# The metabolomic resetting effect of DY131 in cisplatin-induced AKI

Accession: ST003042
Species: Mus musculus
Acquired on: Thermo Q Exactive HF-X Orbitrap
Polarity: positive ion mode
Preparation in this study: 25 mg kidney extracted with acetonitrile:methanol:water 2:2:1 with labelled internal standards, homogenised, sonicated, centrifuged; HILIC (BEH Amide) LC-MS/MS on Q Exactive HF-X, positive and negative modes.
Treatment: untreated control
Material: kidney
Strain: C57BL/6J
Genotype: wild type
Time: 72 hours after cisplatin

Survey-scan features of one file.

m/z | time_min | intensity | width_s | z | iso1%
1018.1 | 5.29 | 2.9e5 | 4 | - | -
813.6 | 5.29 | 2.2e5 | 4 | - | -
395.5 | 5.29 | 1.9e5 | 7 | - | -
200.1 | 5.29 | 1.3e5 | 5 | - | -
1003.1 | 5.29 | 1.1e5 | 4 | - | -
97.1 | 5.29 | 1.0e5 | 22 | - | -
145.0 | 5.30 | 3.3e5 | 40 | - | -
175.1 | 5.30 | 2.5e5 | 4 | - | -
312.0 | 5.30 | 1.7e5 | 4 | - | -
149.0 | 5.30 | 1.6e5 | 4 | - | -
287.0 | 5.30 | 1.2e5 | 6 | - | -
225.1 | 5.32 | 1.3e5 | 12 | - | -
199.1 | 5.32 | 8.6e4 | 7 | - | -
361.1 | 5.32 | 8.4e4 | 9 | - | -
237.0 | 5.32 | 7.4e4 | 9 | - | -
106.1 | 5.33 | 2.8e5 | 5 | - | -
214.1 | 5.33 | 1.9e5 | 17 | - | -
433.2 | 5.33 | 1.6e5 | 3 | - | -
155.1 | 5.33 | 1.5e5 | 13 | - | -
387.0 | 5.33 | 1.4e5 | 8 | - | -
284.1 | 5.33 | 5.9e4 | 11 | - | -
414.0 | 5.35 | 3.4e5 | 9 | - | -
398.0 | 5.35 | 7.4e4 | 5 | - | -
310.1 | 5.36 | 1.1e5 | 6 | - | -
227.1 | 5.36 | 8.8e4 | 9 | - | -
274.1 | 5.36 | 8.2e4 | 7 | - | -
359.1 | 5.36 | 6.7e4 | 9 | - | -
124.1 | 5.36 | 6.6e4 | 6 | - | -
115.1 | 5.36 | 5.2e4 | 6 | - | -
254.1 | 5.36 | 3.9e4 | 6 | - | -
416.0 | 5.36 | 3.4e4 | 4 | - | -
84.1 | 5.38 | 1.7e5 | 4 | - | -
209.1 | 5.38 | 1.4e5 | 9 | - | -
259.2 | 5.38 | 8.0e4 | 4 | - | -
173.1 | 5.38 | 5.5e4 | 12 | - | -
82.1 | 5.38 | 2.0e4 | 5 | - | -
122.1 | 5.39 | 2.7e5 | 11 | - | -
213.1 | 5.39 | 2.5e5 | 15 | - | -
344.0 | 5.39 | 2.5e5 | 5 | - | -
242.1 | 5.39 | 1.8e5 | 8 | - | -
243.1 | 5.39 | 1.8e5 | 4 | - | -
159.1 | 5.39 | 1.8e5 | 7 | - | -
383.1 | 5.39 | 1.6e5 | 5 | - | -
320.1 | 5.39 | 1.6e5 | 7 | - | -
279.0 | 5.39 | 1.4e5 | 6 | - | -
391.1 | 5.39 | 1.4e5 | 6 | - | -
318.2 | 5.39 | 1.2e5 | 4 | - | -
195.1 | 5.39 | 1.2e5 | 19 | - | -
161.1 | 5.39 | 1.2e5 | 4 | - | -
469.1 | 5.39 | 6.1e4 | 7 | - | -
328.1 | 5.39 | 5.3e4 | 6 | - | -
292.0 | 5.39 | 4.5e4 | 6 | - | -
255.0 | 5.39 | 3.2e4 | 6 | - | -
96.0 | 5.41 | 2.1e5 | 10 | - | -
309.1 | 5.41 | 2.0e5 | 5 | - | -
228.1 | 5.41 | 1.4e5 | 4 | - | -
170.1 | 5.41 | 1.3e5 | 13 | - | -
90.1 | 5.41 | 6.1e4 | 16 | - | -
304.1 | 5.41 | 4.9e4 | 6 | - | -
109.0 | 5.41 | 3.0e4 | 10 | - | -
288.1 | 5.41 | 2.8e4 | 6 | - | -
91.1 | 5.42 | 2.2e5 | 6 | - | -
166.1 | 5.42 | 2.0e5 | 6 | - | -
344.2 | 5.42 | 1.0e5 | 12 | - | -
407.1 | 5.42 | 6.2e4 | 6 | - | -
147.0 | 5.44 | 2.4e5 | 7 | - | -
261.1 | 5.44 | 1.0e5 | 7 | - | -
345.0 | 5.44 | 6.9e4 | 6 | - | -
201.0 | 5.44 | 6.5e4 | 14 | - | -
179.0 | 5.44 | 5.9e4 | 7 | - | -
226.1 | 5.46 | 2.5e5 | 4 | - | -
223.0 | 5.47 | 8.1e4 | 15 | - | -
180.0 | 5.47 | 3.5e4 | 10 | - | -
277.1 | 5.49 | 3.0e5 | 7 | - | -
96.0 | 5.49 | 2.4e5 | 4 | - | -
208.2 | 5.49 | 2.0e5 | 8 | - | -
83.1 | 5.49 | 1.6e5 | 15 | - | -
139.1 | 5.49 | 7.1e4 | 13 | - | -
288.3 | 5.49 | 6.3e4 | 12 | - | -
188.1 | 5.50 | 3.1e5 | 11 | - | -
84.1 | 5.50 | 2.7e5 | 6 | - | -
128.1 | 5.50 | 2.4e5 | 19 | - | -
314.9 | 5.50 | 1.8e5 | 6 | - | -
234.0 | 5.50 | 1.3e5 | 13 | - | -
98.1 | 5.50 | 1.2e5 | 11 | - | -
361.1 | 5.50 | 8.4e4 | 6 | - | -
75.1 | 5.50 | 6.9e4 | 6 | - | -
146.0 | 5.50 | 5.7e4 | 11 | - | -
142.1 | 5.50 | 5.7e4 | 4 | - | -
194.2 | 5.50 | 4.2e4 | 11 | - | -
157.1 | 5.52 | 2.6e5 | 5 | 1 | 15
375.1 | 5.52 | 1.2e5 | 3 | - | -
125.1 | 5.52 | 7.6e4 | 16 | - | -
176.1 | 5.53 | 1.1e5 | 5 | - | -
256.3 | 5.53 | 5.3e4 | 12 | - | -
160.9 | 5.55 | 2.3e5 | 4 | - | -
153.0 | 5.55 | 1.1e5 | 7 | - | -
290.0 | 5.56 | 3.3e5 | 4 | - | -
278.9 | 5.56 | 1.2e5 | 8 | - | -
316.9 | 5.58 | 3.1e5 | 6 | - | -
280.9 | 5.58 | 1.8e5 | 3 | - | -
184.9 | 5.58 | 1.5e5 | 7 | - | -
378.8 | 5.58 | 1.1e5 | 5 | - | -
112.9 | 5.59 | 2.5e5 | 6 | - | -
274.9 | 5.59 | 1.8e5 | 7 | - | -
488.8 | 5.59 | 1.3e5 | 5 | - | -
706.7 | 5.59 | 9.5e4 | 5 | - | -
296.9 | 5.59 | 6.1e4 | 12 | - | -
82.0 | 5.59 | 5.2e4 | 8 | - | -
584.8 | 5.61 | 3.4e5 | 5 | - | -
392.9 | 5.61 | 3.4e5 | 8 | - | -
570.8 | 5.61 | 3.1e5 | 5 | - | -
826.8 | 5.61 | 2.7e5 | 4 | - | -
136.5 | 5.61 | 2.4e5 | 4 | - | -
137.4 | 5.61 | 2.1e5 | 6 | - | -
768.7 | 5.61 | 1.7e5 | 5 | - | -
964.7 | 5.61 | 1.6e5 | 5 | - | -
586.8 | 5.61 | 1.5e5 | 5 | - | -
670.8 | 5.61 | 1.5e5 | 5 | - | -
318.9 | 5.61 | 1.2e5 | 5 | - | -
220.9 | 5.61 | 1.1e5 | 5 | - | -
74.1 | 5.61 | 5.4e4 | 10 | - | -
804.7 | 5.62 | 1.4e5 | 5 | - | -
806.7 | 5.62 | 1.1e5 | 5 | - | -
151.0 | 5.62 | 7.8e4 | 10 | - | -
218.9 | 5.64 | 3.0e5 | 9 | - | -
330.8 | 5.64 | 2.4e5 | 8 | - | -
608.7 | 5.64 | 1.3e5 | 6 | - | -
412.8 | 5.65 | 1.1e5 | 8 | - | -
376.9 | 5.65 | 6.1e4 | 4 | - | -
160.9 | 5.67 | 2.9e5 | 9 | - | -
314.8 | 5.67 | 2.2e5 | 4 | - | -
246.1 | 5.67 | 1.5e5 | 4 | - | -
119.1 | 5.67 | 1.3e5 | 12 | - | -
370.8 | 5.67 | 1.1e5 | 4 | - | -
350.9 | 5.67 | 5.3e4 | 3 | - | -
452.7 | 5.67 | 4.6e4 | 3 | - | -
361.1 | 5.67 | 4.1e4 | 4 | - | -
209.0 | 5.69 | 7.9e4 | 4 | - | -
133.1 | 5.70 | 2.0e5 | 5 | - | -
167.1 | 5.70 | 1.7e5 | 9 | - | -
115.1 | 5.70 | 1.1e5 | 4 | - | -
250.2 | 5.70 | 3.3e4 | 6 | - | -
255.2 | 5.70 | 3.1e4 | 6 | - | -
317.1 | 5.70 | 2.6e4 | 7 | - | -
76.1 | 5.70 | 1.9e4 | 8 | - | -
195.9 | 5.70 | 1.5e4 | 8 | - | -
211.1 | 5.72 | 1.7e5 | 12 | - | -
215.1 | 5.72 | 1.5e5 | 7 | - | -
191.1 | 5.72 | 1.3e5 | 4 | - | -
279.1 | 5.72 | 1.1e5 | 7 | - | -
285.2 | 5.72 | 9.7e4 | 3 | - | -
234.1 | 5.72 | 5.6e4 | 7 | - | -
201.0 | 5.72 | 3.2e4 | 19 | - | -
81.0 | 5.72 | 3.0e4 | 7 | - | -
277.1 | 5.73 | 4.8e4 | 4 | - | -
236.1 | 5.73 | 3.5e4 | 7 | - | -
309.1 | 5.73 | 2.1e4 | 4 | - | -
308.2 | 5.73 | 1.6e4 | 11 | - | -
218.1 | 5.75 | 2.2e5 | 4 | - | -
176.1 | 5.75 | 3.7e4 | 6 | - | -
194.1 | 5.75 | 2.9e4 | 6 | - | -
99.1 | 5.76 | 2.5e5 | 29 | - | -
204.1 | 5.76 | 2.3e5 | 11 | - | -
208.2 | 5.76 | 1.9e5 | 13 | - | -
289.2 | 5.76 | 9.8e4 | 4 | - | -
288.2 | 5.76 | 3.1e4 | 8 | - | -
265.1 | 5.76 | 1.9e4 | 9 | - | -
185.0 | 5.78 | 3.3e4 | 9 | - | -
210.1 | 5.78 | 9.8e3 | 5 | - | -
229.2 | 5.80 | 2.3e5 | 8 | - | -
225.2 | 5.80 | 9.4e4 | 8 | - | -
155.1 | 5.80 | 7.6e4 | 17 | - | -
234.1 | 5.80 | 6.5e4 | 12 | - | -
355.1 | 5.80 | 3.6e4 | 4 | - | -
70.1 | 5.80 | 1.6e4 | 9 | - | -
217.1 | 5.81 | 2.0e5 | 5 | - | -
145.1 | 5.81 | 8.0e4 | 26 | - | -
207.1 | 5.81 | 5.9e4 | 5 | - | -
241.0 | 5.81 | 4.1e4 | 25 | - | -
259.1 | 5.81 | 1.8e4 | 8 | - | -
72.1 | 5.81 | 1.6e4 | 10 | - | -
268.0 | 5.83 | 3.3e5 | 4 | 1 | 15
177.1 | 5.83 | 1.3e5 | 5 | - | -
261.1 | 5.83 | 2.6e4 | 4 | - | -
166.1 | 5.84 | 1.2e5 | 5 | - | -
196.1 | 5.84 | 5.5e4 | 5 | - | -
282.1 | 5.84 | 2.2e4 | 6 | - | -
193.2 | 5.84 | 1.6e4 | 5 | - | -
280.2 | 5.86 | 1.4e4 | 10 | - | -
146.1 | 5.88 | 2.6e5 | 7 | - | -
257.1 | 5.88 | 1.4e5 | 6 | - | -
168.2 | 5.88 | 1.0e5 | 4 | - | -
195.1 | 5.88 | 4.3e4 | 16 | - | -
236.0 | 5.88 | 3.9e4 | 16 | - | -
107.1 | 5.88 | 1.9e4 | 13 | - | -
180.0 | 5.88 | 1.8e4 | 11 | - | -
117.1 | 5.89 | 2.8e5 | 5 | - | -
228.1 | 5.89 | 2.4e5 | 5 | - | -
100.1 | 5.89 | 1.8e5 | 28 | - | -
